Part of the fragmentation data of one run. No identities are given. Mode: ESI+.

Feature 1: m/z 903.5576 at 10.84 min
         mz rel. int. %
-----------------------
   593.2397       100.0
   533.2183        67.9
   625.2630        19.6
   565.2426        17.2
   561.2146        10.5
   487.2120         9.3
   505.2220         9.0
   517.2234         7.6
   557.2518         7.3
    91.9038         4.9

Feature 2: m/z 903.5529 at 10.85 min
         mz rel. int. %
-----------------------
   593.2399       100.0
   533.2203        62.5
   625.2668        20.5
   565.2462        12.2
   557.2524        11.6
   592.2603         9.6
   561.2141         8.9
   517.2236         6.0
   487.2188         5.8
    81.0701         5.8

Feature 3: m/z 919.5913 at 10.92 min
         mz rel. int. %
-----------------------
   641.2976       100.0
   919.5908        80.9
   581.2756        80.3
   640.2888        38.9
   609.2708        23.0
   623.2712        12.9
   507.2403         9.9
   594.2470         9.7
   622.2770         7.3
   535.2382         6.8

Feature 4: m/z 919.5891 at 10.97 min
         mz rel. int. %
-----------------------
   641.2971       100.0
   919.5912        87.7
   581.2761        82.6
   640.2884        32.4
   609.2698        23.3
   623.2648        12.3
   594.2482         9.8
   507.2395         8.9
   535.2368         8.7
   581.1859         5.7

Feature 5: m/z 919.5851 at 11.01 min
         mz rel. int. %
-----------------------
   641.2958       100.0
   919.5878        85.9
   581.2766        78.3
   640.2848        50.6
   623.2891        43.7
   609.2697        26.3
   563.2635        18.8
   566.2488        16.7
   580.2681        13.1
    91.9041        12.9

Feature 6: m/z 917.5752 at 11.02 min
         mz rel. int. %
-----------------------
   639.2811       100.0
   579.2602        96.4
   565.2455        90.7
   503.2443        81.1
   917.5740        71.0
   465.2290        28.7
   521.2597        25.8
   621.2706        25.4
   552.2725        21.4
   580.2698        11.8

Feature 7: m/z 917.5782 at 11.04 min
         mz rel. int. %
-----------------------
   639.2820       100.0
   579.2603        77.4
   565.2445        74.5
   503.2443        62.5
   917.5733        55.9
   465.2277        30.3
   521.2584        22.4
   552.2723        18.0
   480.2515        12.0
   607.2552        10.7

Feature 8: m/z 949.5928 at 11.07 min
         mz rel. int. %
-----------------------
   653.2968       100.0
   671.3085        37.7
   593.2762        35.7
   621.2715        21.7
   577.2810        11.4
   565.2811        11.3
   931.5983        10.5
   583.2911         8.6
   205.0112         7.9
    91.9021         7.7

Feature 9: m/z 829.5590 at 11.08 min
         mz rel. int. %
-----------------------
   552.2734       100.0
   829.5562        64.5
   553.2786        56.7
   479.2458        24.6
   523.2350        22.4
   505.2257        11.6
   480.2472        10.8
    91.9026        10.3
   524.2415         9.2
   550.2582         6.7

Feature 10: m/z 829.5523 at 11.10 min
         mz rel. int. %
-----------------------
   552.2720       100.0
   829.5577        92.2
   553.2780        39.0
   479.2439        25.6
   523.2336        17.6
   505.2245        16.2
   524.2407        12.4
   480.2521        12.3
   535.2695         9.7
   551.2239         8.9

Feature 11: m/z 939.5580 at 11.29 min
         mz rel. int. %
-----------------------
   629.2377       100.0
   939.5551        28.3
   570.2234        20.0
   514.2331        17.2
   661.2642        16.3
   567.2365        15.0
   553.2259        11.2
   447.2537         9.5
   585.2462         6.7
   509.2312         6.3

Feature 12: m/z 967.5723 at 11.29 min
         mz rel. int. %
-----------------------
   511.2343       100.0
   437.1348        64.2
   657.2548        50.3
   688.2723        44.8
   967.5690        23.1
   935.5529        22.5
   596.2292        21.0
   597.2350        16.9
   656.2487        16.5
   639.2457        16.1

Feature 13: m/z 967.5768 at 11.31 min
         mz rel. int. %
-----------------------
   511.2346       100.0
   657.2574        68.0
   437.1353        52.4
   688.2739        41.7
   967.5714        26.1
   935.5527        24.9
   596.2228        22.3
   639.2479        17.7
   597.2322        14.9
   615.2425        14.7

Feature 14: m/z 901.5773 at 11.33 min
         mz rel. int. %
-----------------------
   591.2608       100.0
   531.2386        56.1
   563.2667        34.7
   623.2837        25.9
   559.2360        23.7
   515.2454        16.8
   485.2320        15.5
   901.5689         8.1
   622.2783         7.6
    91.9039         6.9

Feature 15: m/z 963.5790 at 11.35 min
         mz rel. int. %
-----------------------
   667.2770       100.0
   607.2554        51.6
   685.2874        38.5
   635.2487        19.7
   579.2628        17.5
   591.2556        11.8
   684.2780        11.2
   625.2708        10.4
   883.9128         7.3
   960.4813         7.2

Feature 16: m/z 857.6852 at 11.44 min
         mz rel. int. %
-----------------------
   857.6846       100.0
   335.2191        10.2
   309.2019        10.1
    81.0700         8.8
   601.4427         8.5
    95.0853         6.3
   530.1245         5.9
   121.1007         5.8
   109.1011         5.7
   559.8633         5.2

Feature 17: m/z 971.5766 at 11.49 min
         mz rel. int. %
-----------------------
   585.2477       100.0
   693.2860        28.5
   971.5794        24.6
   661.2604        17.7
   605.2379         7.8
   539.2089         6.8
    91.9062         6.1
   538.1995         5.0
   511.2140         4.4
   521.6982         4.3

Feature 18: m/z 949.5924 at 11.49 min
         mz rel. int. %
-----------------------
   639.2828       100.0
   583.2538        58.9
   579.2613        52.4
   611.2879        46.4
   671.3022        46.3
   607.2518        28.2
   949.5906        25.4
   584.2614        16.6
   563.2645        16.1
   551.2654        14.7

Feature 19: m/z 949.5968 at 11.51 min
         mz rel. int. %
-----------------------
   639.2810       100.0
   579.2611        40.7
   611.2877        35.2
   583.2540        29.9
   671.3020        28.6
   607.2513        21.3
   949.5991        14.0
   563.2653        13.6
   551.2659        10.1
    75.0445         8.6

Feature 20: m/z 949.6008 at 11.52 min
         mz rel. int. %
-----------------------
   639.2824       100.0
   611.2844        42.5
   579.2614        31.0
   671.3103        29.9
   583.2532        26.3
   607.2549        23.9
   563.2638        17.9
    91.9030         8.3
   917.5766         7.9
   670.2983         6.8

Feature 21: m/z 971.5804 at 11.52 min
         mz rel. int. %
-----------------------
   585.2478       100.0
   693.2885        22.9
   971.5798        18.2
   661.2659        13.8
   538.1962         8.4
   539.2039         3.5
   511.2075         2.7
   899.7461         2.5
   203.8848         2.0

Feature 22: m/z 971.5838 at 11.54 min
         mz rel. int. %
-----------------------
   585.2482       100.0
   971.5850        25.0
   693.2872        21.1
   661.2662        18.1
   539.2056         5.1
   538.2039         3.7
   511.2096         3.4
   896.0367         3.1
   945.1755         2.3
   343.2626         2.2

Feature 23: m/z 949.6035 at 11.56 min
         mz rel. int. %
-----------------------
   639.2812       100.0
   611.2874        46.3
   579.2600        44.7
   671.3076        27.9
   607.2595        24.4
   917.5675        13.9
   563.2667        13.8
   583.2734        12.6
    91.9030         6.7
   670.2996         6.4

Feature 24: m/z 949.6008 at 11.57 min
         mz rel. int. %
-----------------------
   639.2818       100.0
   579.2608        36.6
   611.2850        32.2
   671.3069        31.5
   607.2510        20.6
   583.2795        11.8
   670.2966        11.1
   563.2650        11.0
   533.2509         6.8
   917.5670         6.6

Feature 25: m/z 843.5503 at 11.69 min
         mz rel. int. %
-----------------------
   503.2444       100.0
   565.2410        98.3
   521.2557        27.8
   507.2384        12.9
   587.4645        12.1
    95.0858         8.5
   564.2742         6.8
   533.2569         5.0
   293.2106         4.4
   491.2089         4.1

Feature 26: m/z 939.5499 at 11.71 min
         mz rel. int. %
-----------------------
   574.2418       100.0
   661.2517        39.7
   573.2384        30.2
   542.2112        29.9
   629.2343        27.5
   524.2016        20.9
   541.2074        20.7
   939.5543        16.4
   660.2441        16.2
   501.2192        14.8

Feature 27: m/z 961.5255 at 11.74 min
         mz rel. int. %
-----------------------
   595.2165       100.0
   682.2254        75.4
   579.2234        42.7
   547.1953        12.4
   525.2145         8.9
   519.1966         5.7
    91.9034         5.6
   609.1978         4.4
   296.9652         3.0
   548.0401         2.7

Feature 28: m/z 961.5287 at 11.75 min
         mz rel. int. %
-----------------------
   595.2177       100.0
   682.2259        77.9
   579.2224        53.8
   547.1932        14.9
   525.2133         7.7
   519.1995         6.9
   228.8410         4.4
   940.6133         4.1
   574.3781         4.0
   108.0195         3.7

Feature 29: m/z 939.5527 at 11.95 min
         mz rel. int. %
-----------------------
   602.2327       100.0
   629.2296        69.5
   601.2292        68.9
   661.2621        38.0
   939.5576        31.4
   525.2142        30.2
   526.2173        26.8
   556.1805        19.5
   555.1815        14.7
   513.1742        14.3

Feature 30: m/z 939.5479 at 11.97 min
         mz rel. int. %
-----------------------
   602.2323       100.0
   601.2298        61.8
   629.2262        50.3
   526.2160        31.1
   525.2143        23.0
   556.1854        22.9
   661.2593        16.0
   939.5556        12.8
   555.1843        11.3
   574.2417        11.2

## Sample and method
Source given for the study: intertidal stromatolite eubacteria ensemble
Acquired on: Q Exactive
Preparation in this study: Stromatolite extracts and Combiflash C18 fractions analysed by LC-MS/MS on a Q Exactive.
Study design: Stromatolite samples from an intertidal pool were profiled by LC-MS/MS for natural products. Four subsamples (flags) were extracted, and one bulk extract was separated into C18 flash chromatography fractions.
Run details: setting: intertidal pool
Dataset: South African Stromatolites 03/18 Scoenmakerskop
